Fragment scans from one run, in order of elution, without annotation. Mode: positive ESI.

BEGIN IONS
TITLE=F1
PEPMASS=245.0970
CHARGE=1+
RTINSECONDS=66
121.0996 3
126.0535 3
128.0691 3
135.1152 5
144.0639 3
149.0942 2
149.1307 4
153.1254 3
157.0990 2
163.1100 2
168.0636 3
169.0476 2
180.9823 2
181.0846 2
181.0955 2
185.0095 2
185.0789 2
186.0139 3
195.0737 2
196.0583 4
203.0205 3
204.0237 3
213.1214 2
221.0308 2
222.0336 2
227.1017 3
231.1570 2
245.0968 100
END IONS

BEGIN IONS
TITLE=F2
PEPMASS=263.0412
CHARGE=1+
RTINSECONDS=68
126.0533 76
134.0797 100
139.0371 37
139.0848 52
144.0636 82
148.0188 37
148.0253 54
148.0314 72
148.0387 93
148.0449 64
148.0517 41
153.0636 39
161.0101 64
162.0741 40
170.9945 36
174.0740 38
185.0100 40
192.0843 40
195.0742 58
202.9977 34
203.0202 83
209.0373 42
231.0952 37
235.0453 52
235.0585 37
245.1108 35
245.1257 34
263.0414 50
END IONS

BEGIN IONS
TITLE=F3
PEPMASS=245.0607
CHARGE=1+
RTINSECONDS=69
125.0695 5
128.0687 7
135.1150 12
138.0531 7
144.0635 6
144.9567 5
149.1304 8
153.1257 6
160.9513 7
167.0794 6
174.9669 9
175.9688 6
185.0899 9
192.0059 6
193.9796 6
195.0737 6
195.1103 6
196.0580 5
198.9857 8
203.0204 10
204.0236 10
221.9749 5
222.0160 8
227.1011 6
227.1145 6
227.1367 7
231.1566 7
245.0602 100
END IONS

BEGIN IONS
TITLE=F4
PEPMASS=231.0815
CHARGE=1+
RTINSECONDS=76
120.0640 4
121.0999 7
126.0535 7
128.0690 5
130.0846 5
135.1152 7
138.0535 7
139.0740 6
139.1101 7
153.0528 4
153.0643 4
153.1257 5
154.0633 5
164.9490 4
166.9440 10
169.0477 4
171.0900 4
184.9541 8
185.0101 5
189.9596 6
190.0468 4
192.9436 7
199.0527 6
199.1055 4
203.0202 6
207.9701 10
213.1212 10
231.0814 100
END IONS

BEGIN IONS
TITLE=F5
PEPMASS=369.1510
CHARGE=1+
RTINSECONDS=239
175.0732 32
189.0886 33
201.0887 27
203.0682 28
205.0838 27
213.0885 28
217.0834 35
219.0990 26
231.0623 27
231.0988 59
245.0774 40
245.1139 50
259.0919 42
263.0872 27
263.1238 30
273.1081 65
277.1026 40
291.0093 57
291.0822 36
291.1170 51
301.1040 29
305.1328 34
319.1133 38
333.1290 40
337.1344 70
351.1361 47
352.1352 34
369.1456 100
END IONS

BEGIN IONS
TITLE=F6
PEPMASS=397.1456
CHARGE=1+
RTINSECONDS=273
141.0894 33
213.0885 20
215.1042 16
217.0835 18
231.0988 24
241.0832 22
245.1142 21
259.0932 29
273.1087 29
277.1031 19
287.0878 25
287.1238 20
291.1186 22
301.1036 32
301.1399 18
305.0961 21
319.1133 48
329.0984 16
333.1274 22
337.1222 27
347.1075 34
347.1437 18
351.1387 17
361.1240 19
361.1603 17
365.1190 29
379.1322 36
397.1419 100
END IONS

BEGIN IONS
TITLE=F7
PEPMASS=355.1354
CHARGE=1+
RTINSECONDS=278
168.0999 34
175.0726 32
177.0889 25
189.0887 38
203.0671 29
203.1041 39
207.0992 27
217.0832 54
217.1197 30
231.0988 56
235.0936 38
245.0779 38
249.1091 39
259.0934 40
259.1293 30
263.0869 35
263.0989 64
263.1225 26
277.1036 71
291.0935 53
291.1183 32
295.1107 39
305.0978 47
309.1288 27
323.1208 42
337.1228 35
337.2159 26
355.1313 100
END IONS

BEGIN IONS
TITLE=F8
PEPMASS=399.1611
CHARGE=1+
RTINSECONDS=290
201.0884 40
215.1040 50
219.0991 50
229.0833 51
233.1146 49
243.0984 59
247.0935 49
257.1137 43
261.0733 39
261.1091 74
271.0930 54
275.0877 45
275.1243 65
279.1195 37
285.1090 35
289.1036 86
293.0977 41
303.1191 84
307.1132 54
317.0984 37
321.0945 42
321.1289 100
331.1136 66
349.1237 89
363.1391 40
367.1328 43
381.1483 57
399.1568 89
END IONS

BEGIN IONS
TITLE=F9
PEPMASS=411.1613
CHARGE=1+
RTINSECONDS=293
227.1040 23
231.0989 18
241.0830 19
241.1194 18
245.1142 24
255.0986 25
259.0933 25
269.1142 19
273.1090 35
283.0931 19
287.1244 35
301.1032 35
301.1399 22
305.1345 19
315.1190 43
319.1126 34
329.1340 17
333.1288 55
343.1139 20
347.1069 20
347.1428 23
351.1380 23
361.1232 51
365.1546 22
375.1397 21
379.1356 35
393.1480 34
411.1574 100
END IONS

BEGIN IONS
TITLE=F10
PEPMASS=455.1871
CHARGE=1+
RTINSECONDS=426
243.0986 45
257.1142 56
271.0936 43
285.1090 76
299.1240 48
303.1192 69
313.1040 52
313.1398 43
317.1340 89
327.1194 53
327.1555 43
331.1136 68
331.1488 47
335.1436 43
345.1292 100
345.1653 65
363.1394 97
373.1235 54
373.1606 61
377.1538 82
387.1761 47
391.1348 86
395.1659 51
405.1501 95
405.1863 56
423.1599 82
437.1767 50
455.1925 93
END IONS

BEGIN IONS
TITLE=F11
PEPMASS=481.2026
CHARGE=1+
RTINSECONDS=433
283.1293 9
297.1456 7
311.1244 11
325.1395 8
329.1348 11
339.1192 7
343.1500 11
353.1347 8
357.1286 9
357.1661 8
371.1450 17
371.1812 8
385.1604 11
389.1553 15
399.1395 10
403.1710 14
413.1554 7
417.1503 13
417.1862 8
421.1812 11
431.1655 14
431.2015 10
449.1385 8
449.1758 21
449.2118 8
463.1914 11
463.2287 8
481.1996 100
END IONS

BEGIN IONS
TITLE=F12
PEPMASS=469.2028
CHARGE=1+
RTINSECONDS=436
229.1193 35
257.1137 40
271.1298 46
285.1089 51
299.1242 73
313.1394 50
317.1339 72
327.1186 63
331.1495 61
341.1339 65
345.1288 75
345.1645 40
359.1443 100
363.1378 50
373.1246 41
373.1587 47
377.1176 47
377.1547 95
387.1401 82
391.1714 98
395.1658 50
405.1500 74
409.1783 37
419.1661 88
437.1403 40
437.1763 100
451.1925 45
469.2063 84
END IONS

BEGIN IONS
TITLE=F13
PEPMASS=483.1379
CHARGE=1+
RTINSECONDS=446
121.0997 4
133.0995 5
147.1150 7
149.0942 5
171.1147 5
269.1528 6
275.1971 4
289.2126 11
299.1242 4
313.1394 6
337.2159 4
341.1343 6
345.1287 4
345.1653 5
359.1446 5
373.1230 5
373.1598 9
387.1759 4
391.1341 5
391.1706 5
401.1548 6
405.1863 7
419.1652 6
423.1605 4
433.1810 7
451.1548 6
451.1914 6
483.1375 100
END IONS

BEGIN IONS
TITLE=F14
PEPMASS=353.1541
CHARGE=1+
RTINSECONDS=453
145.0996 4
159.1148 4
173.0941 6
187.1095 5
201.0886 6
201.1247 4
205.1199 4
215.1041 8
219.0989 4
229.0831 5
229.1197 5
233.1145 9
243.0990 6
243.1349 4
247.1297 5
261.1087 10
261.1456 4
275.1247 8
275.1609 6
289.1034 4
289.1397 4
293.1344 8
303.1187 4
303.1554 6
321.1287 7
321.1649 5
335.1805 4
353.1529 100
END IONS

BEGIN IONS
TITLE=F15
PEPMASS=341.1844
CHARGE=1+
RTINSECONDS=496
121.0999 18
131.0840 21
133.0997 20
135.1153 20
145.0995 32
147.0787 21
147.1151 16
149.0944 21
157.0993 17
159.1149 19
161.0941 26
163.1097 26
165.0889 28
171.1147 17
189.0887 16
203.1041 16
207.0990 27
221.1146 16
231.1350 23
249.1092 16
249.1457 15
263.1609 17
273.1816 39
291.1558 21
291.1920 16
305.2074 25
309.1659 18
341.1876 100
END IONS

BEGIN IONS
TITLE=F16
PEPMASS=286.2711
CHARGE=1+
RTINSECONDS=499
268.2602 100
286.2705 41
END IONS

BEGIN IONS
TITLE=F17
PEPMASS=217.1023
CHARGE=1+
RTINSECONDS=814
152.9928 3
176.1241 5
176.1402 1
217.1019 100
END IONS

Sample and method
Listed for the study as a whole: Synechococcus, environmental samples
MS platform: Orbitrap Fusion
Preparation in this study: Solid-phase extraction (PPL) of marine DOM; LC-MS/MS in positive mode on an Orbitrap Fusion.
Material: algal extract diluted in marine DOM
Method: positive mode MS2, Orbitrap Fusion
Project: DOM Interlab-LCMS 2021 - lab20
Keywords: DOM, Inter-Lab study
